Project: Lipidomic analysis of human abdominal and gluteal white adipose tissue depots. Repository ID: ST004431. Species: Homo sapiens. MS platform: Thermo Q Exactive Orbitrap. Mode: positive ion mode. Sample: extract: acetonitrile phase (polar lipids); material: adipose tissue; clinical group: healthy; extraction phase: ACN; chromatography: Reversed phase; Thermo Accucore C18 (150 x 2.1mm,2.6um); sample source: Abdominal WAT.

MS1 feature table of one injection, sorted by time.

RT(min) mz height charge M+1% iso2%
2.27 293.1749 4.5e4 - - -
2.27 518.4067 3.9e4 - - -
2.27 267.1599 3.7e4 - - -
2.31 852.5702 2.4e5 - - -
2.31 314.3058 5.8e4 - - -
2.31 431.8587 4.6e4 - - -
2.31 490.3757 3.6e4 - - -
2.35 808.5430 3.4e5 - - -
2.35 767.4111 2.7e5 - - -
2.35 790.4863 1.4e5 1 47 -
2.35 454.3752 8.2e4 - - -
2.35 580.4164 8.0e4 2 70 -
2.35 646.4545 6.1e4 - - -
2.35 420.2968 4.3e4 - - -
2.35 258.2070 3.6e4 - - -
2.40 728.4496 3.8e5 - - -
2.40 762.4549 3.6e5 1 42 -
2.40 372.3480 1.2e5 - - -
2.40 410.3485 1.1e5 - - -
2.40 822.7564 3.8e4 - - -
2.44 732.5484 4.6e5 - - -
2.44 764.5167 3.4e5 - - -
2.44 287.2222 2.0e5 - - -
2.44 332.2801 1.3e5 - - -
2.44 325.2741 8.0e4 - - -
2.44 400.3429 6.0e4 - - -
2.49 281.2957 4.9e5 - - -
2.49 280.2641 3.6e5 - - -
2.49 320.2566 3.6e5 - - -
2.49 720.4908 3.4e5 - - -
2.49 343.3325 3.3e5 - - -
2.49 298.2746 3.1e5 - - -
2.49 263.2374 1.0e5 - - -
2.49 282.2796 9.9e4 - - -
2.49 542.3231 7.3e4 - - -
2.49 323.2222 6.4e4 - - -
2.49 319.2252 5.1e4 - - -
2.53 441.3320 4.1e5 2 50 -
2.53 864.6271 2.1e5 - - -
2.53 676.4641 1.8e5 - - -
